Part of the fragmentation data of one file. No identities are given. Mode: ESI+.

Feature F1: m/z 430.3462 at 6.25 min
(73.048, 4), (85.029, 3), (91.058, 4)
(95.087, 3), (101.060, 4), (107.086, 5)
(119.086, 6), (133.065, 64), (145.102, 4)
(163.142, 5), (203.173, 5), (209.131, 3)
(217.188, 9), (231.204, 6), (245.154, 8)
(245.219, 4), (323.264, 5), (341.279, 8)
(358.282, 19), (359.288, 100), (360.291, 17)
(377.302, 11)

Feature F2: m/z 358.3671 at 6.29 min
(55.055, 45), (81.071, 69), (95.086, 67)
(101.060, 44), (107.085, 41), (110.104, 42)
(119.085, 55), (133.101, 53), (145.102, 73)
(159.116, 51), (185.132, 40), (203.174, 38)
(216.184, 51), (217.187, 81), (227.141, 38)
(231.204, 63), (243.204, 41), (245.154, 60)
(245.220, 46), (254.285, 39), (258.227, 59)
(358.367, 100)

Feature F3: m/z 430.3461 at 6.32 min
(69.034, 3), (73.048, 4), (85.029, 3)
(91.058, 2), (105.070, 4), (107.086, 3)
(119.086, 4), (133.065, 100), (145.102, 2)
(163.142, 3), (203.174, 3), (217.187, 5)
(227.144, 3), (231.204, 3), (245.154, 4)
(245.220, 2), (323.269, 3), (341.282, 3)
(358.282, 11), (359.288, 60), (360.291, 10)
(377.301, 7)

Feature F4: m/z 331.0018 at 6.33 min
(57.070, 3), (81.071, 2), (95.086, 3)
(98.985, 100), (100.989, 3), (175.017, 7)
(176.989, 3)

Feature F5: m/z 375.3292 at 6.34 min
(85.029, 100), (147.121, 3), (313.234, 3)
(375.328, 12)

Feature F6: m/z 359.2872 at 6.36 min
(55.055, 8), (67.055, 12), (79.055, 9)
(81.071, 13), (91.055, 9), (93.070, 11)
(95.086, 13), (105.070, 9), (107.087, 8)
(119.086, 10), (131.085, 8), (133.101, 9)
(145.102, 13), (159.116, 7), (203.174, 8)
(217.187, 13), (231.204, 11), (243.204, 8)
(245.154, 9), (245.220, 8), (258.226, 11)
(359.288, 100)

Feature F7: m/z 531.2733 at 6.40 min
(91.055, 3), (119.086, 100), (120.088, 3)
(133.065, 10)

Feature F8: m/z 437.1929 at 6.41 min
(86.097, 1), (103.054, 1), (107.049, 1)
(124.999, 1), (131.049, 1), (266.281, 1)
(288.173, 2), (289.177, 1), (303.118, 3)
(392.164, 1), (404.957, 1), (420.979, 2)
(437.188, 100)

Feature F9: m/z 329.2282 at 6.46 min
(57.070, 2), (67.055, 1), (71.086, 2)
(72.081, 1), (76.040, 2), (81.070, 1)
(95.086, 1), (98.985, 56), (174.991, 2)
(282.318, 1), (311.313, 1), (329.228, 100)

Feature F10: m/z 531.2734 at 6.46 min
(86.097, 2), (91.055, 3), (104.108, 2)
(116.071, 2), (118.087, 4), (119.086, 100)
(120.089, 4), (133.065, 11), (184.073, 5)

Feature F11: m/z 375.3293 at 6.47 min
(57.070, 3), (85.029, 100), (88.076, 2)
(147.121, 3), (313.239, 3), (326.343, 2)
(375.327, 11)

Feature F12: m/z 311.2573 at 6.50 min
(55.055, 58), (57.034, 32), (57.071, 44)
(67.055, 49), (69.071, 100), (71.049, 14)
(71.086, 26), (79.055, 19), (81.071, 65)
(83.086, 77), (85.102, 15), (93.070, 33)
(95.086, 60), (97.101, 36), (107.086, 24)
(109.102, 28), (121.101, 34), (135.117, 26)
(145.064, 14), (146.067, 18), (206.125, 16)
(311.255, 74)

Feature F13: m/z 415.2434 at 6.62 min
(91.055, 2), (119.086, 100), (120.089, 5)

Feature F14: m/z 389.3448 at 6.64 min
(57.070, 2), (67.055, 5), (69.070, 2)
(71.086, 2), (79.055, 2), (81.070, 4)
(85.029, 100), (91.055, 3), (93.070, 2)
(95.086, 4), (147.121, 3), (256.264, 5)
(327.255, 3), (389.344, 12)

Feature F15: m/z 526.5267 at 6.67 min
(60.081, 5), (62.061, 3), (67.055, 3)
(79.055, 3), (81.070, 2), (86.097, 24)
(91.055, 3), (93.070, 3), (104.108, 4)
(124.999, 10), (126.006, 3), (184.073, 100)
(185.080, 33)

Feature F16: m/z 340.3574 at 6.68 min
(57.070, 3), (85.029, 100), (299.313, 2)
(340.354, 2)

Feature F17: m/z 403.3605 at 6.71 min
(85.029, 100), (147.120, 2), (341.272, 2)
(403.361, 10)

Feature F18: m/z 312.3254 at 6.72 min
(55.055, 8), (57.034, 15), (57.070, 57)
(67.055, 9), (69.070, 13), (70.066, 3)
(71.050, 4), (71.086, 37), (74.061, 3)
(81.070, 15), (83.086, 13), (85.101, 21)
(88.076, 28), (89.060, 3), (95.086, 20)
(97.101, 7), (109.102, 10), (123.117, 4)
(270.281, 5), (270.315, 8), (271.320, 3)
(312.325, 100)

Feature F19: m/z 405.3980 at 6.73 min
(85.029, 100), (86.032, 25), (87.033, 4)
(147.121, 2)

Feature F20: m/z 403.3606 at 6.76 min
(85.029, 100), (147.121, 3), (341.265, 2)
(403.361, 10)

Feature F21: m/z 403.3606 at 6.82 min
(85.029, 100), (147.121, 3), (341.265, 2)
(403.362, 11)

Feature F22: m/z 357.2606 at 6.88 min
(55.055, 1), (57.070, 1), (69.070, 1)
(73.048, 2), (83.086, 1), (88.040, 1)
(88.076, 1), (91.058, 1), (95.086, 1)
(357.257, 100)

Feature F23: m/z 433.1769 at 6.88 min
(91.055, 2), (119.086, 100), (120.089, 4)

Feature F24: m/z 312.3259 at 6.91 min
(55.055, 2), (57.071, 15), (60.045, 33)
(60.081, 2), (67.055, 2), (69.070, 3)
(71.086, 11), (78.079, 1), (81.071, 3)
(83.086, 3), (85.102, 5), (88.076, 1)
(95.086, 3), (97.102, 2), (102.092, 1)
(109.102, 2), (268.265, 1), (270.281, 1)
(270.315, 3), (271.320, 1), (294.318, 1)
(312.325, 100)

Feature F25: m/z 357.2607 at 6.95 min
(357.156, 1), (357.177, 1), (357.257, 100)
(357.344, 1), (357.366, 1)

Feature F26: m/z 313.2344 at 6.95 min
(57.071, 1), (60.045, 3), (71.086, 1)
(313.233, 100)

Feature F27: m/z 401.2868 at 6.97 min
(85.029, 1), (401.291, 100)

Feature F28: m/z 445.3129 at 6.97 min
(445.166, 1), (445.196, 1), (445.317, 100)
(445.458, 1)

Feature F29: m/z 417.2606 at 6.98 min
(85.029, 11), (167.196, 2), (301.033, 3)
(417.260, 100)

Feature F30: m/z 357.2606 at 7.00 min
(357.156, 1), (357.177, 1), (357.257, 100)
(357.344, 1), (357.366, 1)

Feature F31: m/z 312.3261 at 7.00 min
(55.055, 1), (57.070, 14), (60.045, 32)
(60.081, 2), (67.055, 1), (69.070, 1)
(71.086, 8), (78.079, 1), (81.070, 1)
(83.086, 1), (85.101, 4), (95.086, 1)
(102.092, 1), (109.102, 1), (312.325, 100)

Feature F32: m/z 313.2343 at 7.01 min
(57.071, 2), (60.045, 5), (71.086, 1)
(85.101, 1), (313.233, 100)

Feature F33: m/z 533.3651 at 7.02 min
(533.172, 1), (533.371, 100), (533.516, 1)
(533.556, 1)

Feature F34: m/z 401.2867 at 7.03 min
(85.029, 1), (401.291, 100)

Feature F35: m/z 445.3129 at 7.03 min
(445.166, 1), (445.317, 100), (445.458, 1)

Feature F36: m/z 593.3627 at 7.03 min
(57.070, 2), (59.050, 1), (60.081, 2)
(65.928, 3), (65.932, 1), (71.086, 2)
(74.007, 2), (81.070, 2), (86.097, 12)
(104.108, 2), (124.999, 6), (184.073, 58)
(214.252, 2), (301.050, 1), (593.367, 100)

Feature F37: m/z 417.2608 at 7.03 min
(59.914, 1), (85.029, 4), (85.992, 1)
(99.044, 3), (122.108, 1), (140.898, 1)
(219.211, 1), (417.259, 100)

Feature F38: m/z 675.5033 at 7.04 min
(75.053, 3), (75.059, 2), (86.097, 1)
(168.865, 1), (168.884, 1), (184.073, 2)
(675.493, 100)

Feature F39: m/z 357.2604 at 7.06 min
(357.156, 1), (357.257, 100), (357.344, 1)
(357.366, 1)

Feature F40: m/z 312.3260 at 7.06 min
(55.055, 2), (57.071, 14), (60.045, 28)
(60.081, 3), (69.070, 1), (70.076, 1)
(71.086, 8), (81.070, 1), (83.086, 1)
(85.101, 4), (88.076, 4), (102.092, 3)
(116.106, 1), (149.024, 4), (217.177, 2)
(301.038, 2), (312.325, 100)

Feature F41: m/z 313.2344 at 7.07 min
(57.071, 1), (60.045, 2), (71.086, 1)
(85.101, 1), (313.233, 100)

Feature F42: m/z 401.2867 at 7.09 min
(85.029, 1), (401.291, 100)

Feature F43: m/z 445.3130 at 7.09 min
(445.166, 1), (445.317, 100), (445.458, 1)

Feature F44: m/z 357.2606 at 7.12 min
(357.257, 100), (357.344, 1), (357.366, 1)

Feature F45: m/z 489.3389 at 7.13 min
(89.060, 1), (489.342, 100)

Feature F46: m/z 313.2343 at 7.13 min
(57.070, 1), (60.045, 1), (71.086, 1)
(313.233, 100)

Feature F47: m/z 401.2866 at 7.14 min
(85.029, 1), (401.291, 100)

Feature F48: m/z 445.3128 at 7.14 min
(445.166, 1), (445.196, 1), (445.317, 100)
(445.428, 1), (445.458, 1)

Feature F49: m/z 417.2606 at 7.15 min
(85.029, 8), (99.045, 40), (161.134, 2)
(163.921, 2), (228.860, 2), (260.798, 2)
(261.006, 2), (301.038, 4), (354.848, 2)
(417.259, 100)

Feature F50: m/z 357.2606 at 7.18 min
(88.077, 1), (106.086, 1), (340.360, 1)
(357.257, 100)

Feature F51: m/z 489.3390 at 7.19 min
(89.060, 1), (489.342, 100)

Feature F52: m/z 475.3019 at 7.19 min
(57.070, 1), (89.060, 1), (97.039, 1)
(129.034, 1), (134.147, 1), (251.047, 2)
(256.264, 2), (301.022, 1), (307.106, 1)
(363.172, 1), (475.300, 100)

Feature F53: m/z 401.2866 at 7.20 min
(85.029, 3), (401.291, 100)

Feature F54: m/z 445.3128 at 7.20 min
(445.166, 1), (445.196, 1), (445.317, 100)
(445.428, 1), (445.458, 1)

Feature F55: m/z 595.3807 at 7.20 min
(83.010, 1), (111.042, 3), (112.050, 1)
(127.037, 2), (148.839, 1), (155.069, 3)
(156.075, 1), (171.063, 3), (186.087, 1)
(199.095, 2), (200.100, 1), (215.089, 1)
(243.119, 3), (259.115, 1), (271.152, 1)
(331.174, 2), (347.168, 1), (469.239, 1)
(509.267, 11), (510.279, 1), (523.294, 1)
(595.374, 100)

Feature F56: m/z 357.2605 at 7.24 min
(357.156, 1), (357.177, 1), (357.257, 100)
(357.344, 1), (357.366, 1)

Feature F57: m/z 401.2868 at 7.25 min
(85.029, 1), (401.291, 100)

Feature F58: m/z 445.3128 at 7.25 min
(445.166, 1), (445.196, 1), (445.317, 100)
(445.428, 1), (445.458, 1)

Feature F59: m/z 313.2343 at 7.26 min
(57.070, 1), (60.045, 1), (313.233, 100)

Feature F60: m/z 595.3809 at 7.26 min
(83.010, 1), (111.042, 3), (112.050, 1)
(127.036, 2), (142.060, 1), (148.837, 1)
(155.069, 4), (156.075, 1), (171.063, 3)
(184.073, 1), (199.095, 2), (200.100, 1)
(215.089, 1), (243.119, 3), (259.115, 1)
(303.141, 1), (331.174, 1), (347.168, 1)
(375.202, 1), (469.241, 1), (509.267, 6)
(595.374, 100)

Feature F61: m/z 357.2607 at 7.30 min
(88.076, 1), (106.086, 1), (340.360, 1)
(357.257, 100)

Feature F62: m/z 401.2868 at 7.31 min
(85.029, 1), (401.291, 100)

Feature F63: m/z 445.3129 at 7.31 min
(445.166, 1), (445.196, 1), (445.317, 100)
(445.458, 1)

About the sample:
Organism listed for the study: Rattus norvegicus
Mass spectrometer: Thermo Q Exactive HF-X Orbitrap
Preparation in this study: Cells washed with PBS, quenched in methanol, extracted with methanol:water 4:1 by freeze-thaw, reconstituted in methanol:water 7:3. HSS T3 reversed-phase UPLC, Q Exactive HF-X, positive and negative ESI, full scan m/z 75-1000 with data-dependent MS2.
Method: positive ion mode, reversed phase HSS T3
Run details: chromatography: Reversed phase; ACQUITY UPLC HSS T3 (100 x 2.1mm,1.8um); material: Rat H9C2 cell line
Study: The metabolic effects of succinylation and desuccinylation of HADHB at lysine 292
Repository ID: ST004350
